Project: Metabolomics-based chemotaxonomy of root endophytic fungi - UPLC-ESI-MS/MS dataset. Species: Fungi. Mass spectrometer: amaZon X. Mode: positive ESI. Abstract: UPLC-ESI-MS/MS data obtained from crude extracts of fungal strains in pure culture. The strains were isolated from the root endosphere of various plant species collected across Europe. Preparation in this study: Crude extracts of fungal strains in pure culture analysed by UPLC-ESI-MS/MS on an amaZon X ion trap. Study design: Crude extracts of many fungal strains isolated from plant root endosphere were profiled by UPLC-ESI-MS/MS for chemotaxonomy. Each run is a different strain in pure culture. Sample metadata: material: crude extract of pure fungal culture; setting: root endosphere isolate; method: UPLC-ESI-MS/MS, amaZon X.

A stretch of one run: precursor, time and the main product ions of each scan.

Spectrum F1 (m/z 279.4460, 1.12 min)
mz,intensity
119.116,9
123.137,16
135.151,8
149.003,9
153.073,26
163.112,8
167.175,9
172.014,12
180.043,100
195.132,7
200.969,15
208.068,7
209.094,7
218.953,36
219.125,22
219.954,17
220.968,11
232.038,9
233.064,17
260.035,7
261.156,39
262.205,7

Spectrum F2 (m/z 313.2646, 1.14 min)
mz,intensity
103.101,14
151.134,23
165.141,27
172.168,15
207.083,14
219.116,20
239.157,23
240.022,18
248.958,19
253.838,100
256.968,16
257.206,23
258.269,20
267.126,14
270.022,16
270.861,17
280.972,16
294.256,35
295.268,14
296.007,43
297.084,14
310.960,13

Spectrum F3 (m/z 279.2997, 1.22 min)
mz,intensity
130.968,11
137.108,13
148.050,9
149.109,20
153.120,21
160.178,11
163.186,11
177.010,28
180.103,100
183.930,12
201.020,21
209.101,12
219.046,55
228.747,9
234.180,14
234.970,11
242.741,9
243.181,12
248.994,9
252.129,16
261.062,30
262.109,11

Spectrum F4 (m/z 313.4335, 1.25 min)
mz,intensity
109.116,47
113.115,20
123.102,39
137.178,20
163.116,9
173.178,11
185.132,12
239.092,35
245.962,11
248.976,10
251.897,10
253.048,20
256.865,10
257.214,100
258.147,13
268.062,11
268.943,9
284.867,13
287.010,11
293.988,17
294.995,17
296.803,10

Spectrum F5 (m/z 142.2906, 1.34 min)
mz,intensity
113.951,100

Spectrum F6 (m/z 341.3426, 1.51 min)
mz,intensity
137.157,56
152.053,23
171.197,24
174.931,27
178.022,21
179.085,31
185.022,23
190.930,39
217.209,44
228.869,36
249.307,26
258.984,20
285.218,100
285.354,36
295.952,29
296.961,24
306.246,25
314.772,27
319.117,77
322.165,60
323.105,25
327.959,22

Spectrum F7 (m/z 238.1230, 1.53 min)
mz,intensity
110.021,5
111.147,11
118.079,51
123.125,10
124.983,5
133.041,14
135.053,7
149.954,7
169.053,6
177.868,10
190.065,6
192.034,18
195.873,6
206.040,100
207.111,12
213.772,6
215.897,8
217.835,8
218.866,10
219.111,46
220.017,9
221.137,10

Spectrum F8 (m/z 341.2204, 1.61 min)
mz,intensity
109.088,28
111.087,39
123.113,63
135.137,54
137.156,69
138.075,25
208.960,32
229.148,42
238.930,44
264.991,28
281.086,76
283.271,34
285.226,46
286.297,24
295.053,33
299.053,33
304.022,52
305.295,64
312.272,30
322.124,56
323.115,100
323.373,28

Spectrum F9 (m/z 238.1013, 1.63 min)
mz,intensity
108.083,4
118.015,11
119.990,3
131.991,4
133.080,4
150.975,3
176.991,4
180.053,5
181.147,4
182.084,4
190.984,8
192.045,7
195.097,4
206.015,100
206.867,4
207.054,4
213.865,10
218.136,4
218.997,10
219.217,8
219.790,4
222.181,4

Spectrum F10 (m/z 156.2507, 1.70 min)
mz,intensity
114.050,82
122.990,11
124.095,100
128.081,13
138.928,33

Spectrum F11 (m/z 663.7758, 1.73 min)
mz,intensity
334.176,5
495.193,12
546.043,5
546.989,5
548.130,5
551.254,45
552.318,24
553.157,5
554.034,6
568.738,4
606.849,8
607.300,100
608.061,9
608.305,26
609.291,6
616.047,10
617.090,4
618.109,4
618.995,4
635.703,4
643.920,4
644.721,6

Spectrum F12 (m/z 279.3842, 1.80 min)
mz,intensity
149.049,33
152.971,20
167.051,17
169.151,34
179.900,35
182.054,18
189.103,24
201.046,23
201.869,24
209.161,39
214.919,28
219.033,100
219.833,19
232.063,27
234.961,28
236.921,17
237.937,63
238.046,17
245.024,22
259.729,27
261.160,57
274.238,17
